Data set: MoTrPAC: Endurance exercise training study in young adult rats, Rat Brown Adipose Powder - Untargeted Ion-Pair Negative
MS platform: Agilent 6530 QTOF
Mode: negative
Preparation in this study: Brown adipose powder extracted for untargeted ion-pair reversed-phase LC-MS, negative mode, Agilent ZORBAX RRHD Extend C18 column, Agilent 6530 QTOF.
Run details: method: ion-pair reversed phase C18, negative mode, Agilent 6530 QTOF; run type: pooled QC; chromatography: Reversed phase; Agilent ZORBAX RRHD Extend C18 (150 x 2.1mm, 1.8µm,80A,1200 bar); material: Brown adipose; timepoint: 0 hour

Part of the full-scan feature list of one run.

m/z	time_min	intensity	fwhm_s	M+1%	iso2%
354.226	16.34	2.9e3	5	-	-
569.357	16.35	4.2e3	7	-	-
351.252	16.35	2.9e3	5	-	-
328.198	16.37	5.3e3	152	-	-
492.319	16.37	4.1e3	15	-	-
651.079	16.37	2.8e3	54	-	-
494.307	16.39	4.5e3	13	-	-
391.291	16.39	3.1e3	7	-	-
1166.696	16.40	9.4e3	39	-	-
624.352	16.40	6.5e3	8	31	-
1038.019	16.40	3.7e3	44	-	-
708.328	16.40	3.3e3	6	42	-
953.041	16.40	3.2e3	81	40	-
665.094	16.40	2.4e3	44	-	-
604.364	16.42	3.5e3	6	-	-
443.248	16.42	3.0e3	7	-	-
444.316	16.42	3.0e3	6	-	-
506.244	16.42	2.0e3	6	-	-
389.309	16.44	1.0e4	47	-	-
389.267	16.44	7.5e3	5	25	-
596.393	16.44	7.2e3	8	39	-
392.241	16.44	6.7e3	6	23	-
386.327	16.44	4.5e3	5	30	-
684.345	16.44	3.8e3	7	43	-
854.300	16.44	3.2e3	6	-	-
769.323	16.44	2.9e3	7	33	-
939.276	16.44	2.6e3	7	39	-
468.287	16.44	2.2e3	14	-	-
467.286	16.45	3.8e3	8	-	-
868.064	16.45	3.2e3	83	-	-
231.943	16.48	5.8e3	86	-	-
357.279	16.48	4.1e3	10	30	-
861.504	16.48	2.3e3	6	52	-
316.921	16.50	7.1e3	84	-	-
494.299	16.50	4.9e3	64	-	-
848.558	16.50	3.1e3	19	-	-
354.226	16.52	4.0e3	6	-	-
351.252	16.52	3.8e3	6	-	-
352.246	16.52	2.6e3	60	-	-
417.323	16.52	2.5e3	6	-	-
494.328	16.53	2.8e3	19	-	-
736.056	16.55	2.7e3	38	-	-
481.124	16.55	2.7e3	60	-	-
566.101	16.57	2.6e3	84	-	-
772.513	16.57	2.2e3	16	58	-
980.434	16.57	2.0e3	7	56	-
851.540	16.60	8.2e3	38	46	18
748.485	16.60	3.4e3	9	44	-
716.459	16.60	2.1e3	10	-	-
571.372	16.62	3.9e3	10	46	-
459.329	16.62	3.4e3	7	39	-
568.395	16.62	2.4e3	7	45	-
141.017	16.67	4.0e3	57	-	-
572.313	16.67	3.0e3	10	40	-
280.159	16.72	4.9e3	136	-	-
1020.492	16.73	7.1e3	63	-	-
544.280	16.75	5.1e3	31	-	-
848.534	16.75	4.1e3	7	-	-
546.280	16.77	2.0e3	17	-	-
415.324	16.78	2.2e3	9	42	-
333.280	16.80	7.5e3	6	27	-
545.282	16.82	2.0e3	30	-	-
721.314	16.83	8.7e3	6	31	-
806.292	16.83	6.3e3	7	43	-
891.269	16.83	5.2e3	6	40	-
976.247	16.83	4.3e3	7	37	-
1061.224	16.83	3.2e3	6	33	-
633.361	16.83	2.8e3	6	53	-
886.578	16.83	2.1e3	22	-	-
580.382	16.85	3.1e3	9	36	-
1146.202	16.85	2.6e3	6	-	-
365.267	16.85	2.6e3	6	-	-
369.301	16.87	2.5e3	6	-	-
368.241	16.87	2.3e3	8	-	-
484.278	16.92	3.3e3	9	32	-
610.409	16.92	3.3e3	8	39	-
577.374	16.93	9.4e3	7	42	-
613.384	16.93	6.1e3	8	-	-
63.993	16.93	4.1e3	41	-	-
662.355	16.93	3.0e3	7	41	-
747.330	16.93	2.1e3	5	-	-
561.359	16.95	2.1e3	59	-	-
359.296	17.02	3.5e3	5	35	-
923.506	17.03	1.0e4	6	58	18
463.290	17.03	6.5e3	6	25	-
613.559	17.03	5.3e3	9	41	-
945.489	17.03	3.3e3	7	-	-
529.273	17.03	2.1e3	7	-	-
671.520	17.05	8.7e3	6	47	-
453.220	17.05	7.1e3	7	28	-
674.495	17.05	5.0e3	7	54	-
895.771	17.05	4.1e3	6	65	-
983.817	17.05	3.8e3	8	65	-
462.201	17.05	3.1e3	8	-	-
535.222	17.05	2.6e3	7	-	-
532.248	17.05	2.2e3	8	-	-
756.509	17.05	2.1e3	6	-	-
753.525	17.05	2.0e3	5	-	-
465.175	17.07	8.2e3	8	-	-
467.172	17.07	3.7e3	7	-	-
1105.469	17.08	5.3e3	61	-	-
1029.874	17.08	3.9e3	9	76	39
1189.443	17.10	7.0e3	63	-	-
844.555	17.10	3.5e3	8	-	-
593.551	17.13	7.0e3	5	47	-
615.534	17.13	5.0e3	6	48	-
572.312	17.13	4.2e3	8	33	20
564.346	17.13	2.4e3	6	-	-
977.913	17.15	8.1e3	6	82	43
1011.859	17.15	3.9e3	13	81	-
619.568	17.15	2.9e3	5	-	-
473.286	17.15	2.5e3	6	-	-
641.552	17.15	2.5e3	4	-	-
668.403	17.17	4.1e3	8	-	-
935.515	17.18	9.9e3	61	-	-
835.545	17.18	6.7e3	16	-	-
605.406	17.18	3.3e3	7	-	-
383.317	17.18	2.1e3	7	-	-
861.624	17.22	3.3e3	27	-	-
820.636	17.23	2.3e3	11	61	-
945.488	17.25	6.1e3	6	53	-
857.563	17.25	2.4e3	17	-	-
1030.468	17.25	2.4e3	9	-	-
794.569	17.27	2.1e3	10	-	-
861.566	17.28	5.8e3	23	-	-
446.331	17.28	4.0e3	7	-	-
373.311	17.28	3.7e3	6	-	-
495.140	17.28	2.2e3	85	-	-
606.380	17.30	8.4e3	7	34	-
684.397	17.30	6.9e3	7	42	-
621.401	17.30	4.7e3	6	37	-
801.611	17.30	3.5e3	35	-	-
590.444	17.30	2.9e3	5	-	-
741.647	17.32	5.0e3	43	-	-
863.579	17.32	3.9e3	28	-	-
477.307	17.32	2.8e3	9	-	-
313.169	17.32	2.8e3	127	-	-
1021.496	17.32	2.8e3	65	-	-
799.684	17.33	2.1e3	23	-	-
778.580	17.35	2.1e3	14	-	-
472.347	17.37	6.3e3	7	42	-
754.504	17.37	3.5e3	20	-	-
858.581	17.37	3.0e3	22	-	-
774.529	17.38	2.0e3	13	-	-
820.555	17.40	6.3e3	51	-	-
791.521	17.40	4.2e3	43	-	-
958.632	17.40	3.9e3	41	-	-
756.518	17.40	3.7e3	24	59	-
598.516	17.40	2.6e3	17	-	-
305.023	17.40	2.3e3	18	-	-
875.551	17.40	2.2e3	46	-	-
864.605	17.42	6.9e3	36	-	-
846.558	17.42	5.8e3	55	-	-
742.649	17.42	3.4e3	45	-	-
494.329	17.42	2.6e3	29	-	-
878.653	17.42	2.1e3	16	-	-
943.586	17.43	5.5e3	30	-	-
879.576	17.43	4.7e3	10	-	-
747.568	17.43	3.0e3	23	-	-
833.535	17.43	2.9e3	19	-	-
818.588	17.43	2.4e3	55	-	-
807.622	17.45	8.0e3	35	-	-
870.567	17.45	7.2e3	20	-	-
750.543	17.45	4.4e3	58	-	-
1102.451	17.45	3.3e3	51	-	-
1016.606	17.45	2.6e3	41	-	-
734.620	17.45	2.3e3	40	-	-
335.295	17.47	4.4e3	7	-	-
867.590	17.47	4.2e3	24	-	-
840.576	17.47	3.7e3	21	-	-
737.528	17.47	2.8e3	28	-	-
803.615	17.47	2.7e3	24	-	-
744.603	17.47	2.1e3	5	-	-
793.583	17.48	5.8e3	25	-	-
